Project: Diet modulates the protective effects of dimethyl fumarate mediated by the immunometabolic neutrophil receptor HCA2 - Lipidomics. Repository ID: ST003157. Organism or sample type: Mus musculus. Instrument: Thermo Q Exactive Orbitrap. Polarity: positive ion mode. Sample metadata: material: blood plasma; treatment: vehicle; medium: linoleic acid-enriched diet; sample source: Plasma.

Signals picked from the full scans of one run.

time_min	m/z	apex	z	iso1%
21.63	980.921	3.6e6	-	-
21.68	1252.176	1.6e7	-	-
21.68	654.619	1.2e7	-	-
21.68	984.895	1.0e7	1	76
21.68	963.835	8.4e6	1	60
21.68	792.781	5.2e6	-	-
21.68	1464.329	4.5e6	1	112
21.68	888.839	4.4e6	1	58
21.68	1006.938	4.3e6	-	-
21.68	1254.185	3.9e6	-	-
21.68	1971.749	3.5e6	1	59
21.68	1355.234	3.4e6	1	113
21.68	1875.749	2.6e6	-	-
21.68	893.794	1.7e6	-	-
21.72	885.788	1.4e7	1	55
21.72	607.566	1.4e7	1	45
21.72	1102.995	1.2e7	1	71
21.72	1076.979	1.2e7	1	69
21.72	1279.198	1.1e7	1	51
21.72	766.765	8.0e6	-	-
21.72	397.383	6.4e6	-	-
21.72	1129.010	5.5e6	1	83
21.72	1050.963	4.6e6	-	-
21.72	1010.910	2.6e6	-	-
21.77	946.879	1.5e7	1	68
21.77	832.812	3.5e6	-	-
21.77	973.897	2.6e6	-	-
21.82	1332.314	1.6e7	-	-
21.82	920.864	1.5e7	1	65
21.82	806.796	1.1e7	1	49
21.82	1338.271	9.5e6	1	98
21.82	895.808	4.3e6	1	72
21.82	1968.820	3.3e6	-	-
21.82	1942.805	2.2e6	-	-
21.82	561.561	1.7e6	-	-
21.82	536.548	1.3e6	-	-
21.87	1346.249	1.1e7	1	46
21.87	780.780	1.1e7	1	68
21.87	847.811	8.3e6	1	60
21.87	651.607	6.0e6	1	37
21.87	895.852	4.6e6	-	-
21.87	1515.445	4.1e6	-	-
21.87	916.868	3.0e6	1	80
21.87	1008.954	3.0e6	1	64
21.87	1517.450	2.4e6	-	-
21.87	370.378	2.3e6	-	-
21.87	873.828	2.1e6	-	-
21.87	1023.966	1.9e6	-	-
21.87	1963.860	1.3e6	-	-
21.91	869.793	1.6e7	1	61
21.91	986.911	1.1e7	1	68
21.91	1299.254	9.8e6	-	-
21.91	1489.425	6.8e6	1	108
21.91	821.793	5.9e6	1	63
21.91	737.695	4.9e6	1	66
21.91	1495.383	2.7e6	1	39
21.91	1157.043	2.2e6	1	71
21.91	299.273	2.0e6	-	-
21.91	370.374	1.7e6	-	-
21.91	327.304	1.4e6	-	-
21.91	288.276	1.3e6	-	-
21.96	993.936	1.0e7	1	84
21.96	1955.812	8.2e6	1	130
21.96	1105.009	4.7e6	1	73
21.96	1131.027	4.4e6	1	76
21.96	794.796	4.0e6	1	51
21.96	965.851	3.5e6	1	67
21.96	2574.364	3.5e6	1	99
21.96	820.811	2.4e6	-	-
21.96	1890.773	1.8e6	-	-
21.96	1080.000	1.6e6	-	-
21.96	991.869	1.1e6	-	-
22.00	647.574	7.5e6	1	55
22.00	1905.803	7.4e6	1	136
22.00	1929.797	5.8e6	1	149
22.00	940.838	4.0e6	-	-
22.00	878.855	2.5e6	-	-
22.00	1916.794	2.5e6	-	-
22.00	1315.287	1.7e6	-	-
22.00	1316.209	1.7e6	-	-
22.00	1427.224	1.4e6	1	81
22.00	942.885	9.1e5	-	-
22.05	1281.220	1.4e7	1	92
22.05	1937.775	4.7e6	1	89
22.05	1286.176	3.9e6	1	94
22.05	1312.190	3.6e6	1	90
22.05	860.844	3.4e6	1	56
22.05	852.839	3.0e6	-	-
22.05	579.571	2.5e6	-	-
22.05	914.823	2.4e6	-	-
22.05	1963.783	1.4e6	1	98
22.05	1336.265	1.0e6	-	-
22.05	1339.205	7.8e5	-	-
22.05	1323.177	7.7e5	-	-
22.10	948.896	1.3e7	1	69
22.10	834.828	1.0e7	1	59
22.10	645.619	6.4e6	1	48
22.10	974.912	6.3e6	1	67
22.10	839.784	3.5e6	1	62
22.10	901.859	2.9e6	1	66
22.10	1063.001	2.3e6	1	65
22.10	953.852	2.2e6	1	68
22.10	563.576	1.6e6	1	30
22.10	1012.927	1.6e6	1	71
22.10	674.652	1.4e6	-	-
22.10	1000.927	1.4e6	1	68
22.10	979.868	1.0e6	-	-
22.10	1067.955	1.0e6	-	-
22.10	1297.163	9.8e5	-	-
22.15	647.634	1.2e7	1	49
22.15	923.841	1.1e7	1	63
22.15	808.812	7.7e6	1	55
22.15	875.844	5.0e6	-	-
22.15	922.880	4.6e6	1	64
22.15	813.768	3.9e6	1	52
22.15	1159.056	1.7e6	1	81
22.15	1038.942	7.8e5	-	-
22.15	606.555	4.6e5	-	-
22.20	993.883	4.1e6	1	70
22.20	849.830	3.5e6	1	65
22.20	552.507	2.4e6	-	-
22.20	1133.043	2.1e6	1	75
22.20	848.843	1.7e6	-	-
22.20	1550.438	1.7e6	-	-
22.20	1524.422	1.6e6	1	93
22.20	1352.219	1.5e6	-	-
22.20	1455.256	1.1e6	-	-
22.20	1429.237	7.8e5	1	92
22.20	1457.267	5.9e5	-	-
22.20	1481.268	4.8e5	1	125
22.25	967.867	9.3e6	1	63
22.25	1014.943	3.6e6	1	73
22.25	1354.236	3.1e6	1	101
22.25	696.665	2.1e6	-	-
22.25	701.621	1.9e6	-	-
22.25	822.827	1.7e6	1	66
22.25	827.783	9.6e5	-	-
22.25	1340.217	8.7e5	-	-
22.25	1019.898	8.7e5	1	64
22.25	932.902	6.2e5	1	74
22.25	1993.836	3.1e5	-	-
22.29	936.896	1.4e7	1	64
22.29	902.815	1.3e7	1	58
22.29	822.753	1.2e7	1	58
22.29	874.784	1.2e7	1	60
22.29	666.618	1.2e7	1	49
22.29	904.829	1.2e7	1	60
22.29	690.618	1.1e7	1	52
22.29	794.722	7.1e6	1	54
22.29	881.756	6.7e6	1	64
22.29	712.643	6.4e6	1	50
22.29	684.612	6.3e6	-	-
22.29	820.738	5.9e6	1	59
22.29	740.675	5.8e6	1	47
22.29	1349.278	5.3e6	1	97
22.29	766.691	5.3e6	1	53
22.29	695.573	4.3e6	1	54
22.29	900.799	4.2e6	-	-
22.29	738.659	3.4e6	-	-
22.29	768.705	3.3e6	-	-
22.29	796.736	3.3e6	-	-
22.29	855.740	3.2e6	1	54
22.29	853.725	3.1e6	1	68
22.29	1343.235	2.9e6	1	86
22.29	846.754	2.8e6	-	-
22.29	495.440	2.8e6	-	-
22.29	930.846	2.7e6	-	-
22.29	521.456	2.5e6	-	-
22.29	467.408	2.4e6	-	-
22.29	1953.804	2.2e6	1	67
22.29	928.832	2.2e6	-	-
22.29	1947.851	2.2e6	1	99
22.29	941.851	2.2e6	1	56
22.29	792.706	2.0e6	-	-
22.29	1979.815	2.0e6	-	-
22.29	827.709	2.0e6	-	-
22.29	575.503	2.0e6	-	-
22.29	879.742	1.8e6	-	-
22.29	829.797	1.8e6	-	-
22.29	906.885	1.8e6	1	67
22.29	907.772	1.7e6	1	60
22.29	1972.853	1.5e6	1	182
22.29	1341.220	1.5e6	-	-
22.29	2002.905	1.3e6	-	-
22.29	745.630	1.3e6	-	-
22.29	771.646	1.2e6	-	-
22.29	788.615	1.1e6	-	-
22.29	2006.843	9.6e5	1	140
22.29	1348.187	9.4e5	1	84
22.29	633.616	9.0e5	-	-
22.29	1520.475	8.7e5	-	-
22.29	845.832	8.3e5	-	-
22.29	786.601	8.2e5	-	-
22.29	911.840	8.2e5	1	70
22.29	1040.958	7.4e5	1	64
22.29	760.584	6.2e5	-	-
22.29	970.864	5.8e5	-	-
22.29	664.632	4.5e5	-	-
22.29	745.708	3.9e5	-	-
22.29	383.332	3.8e5	-	-
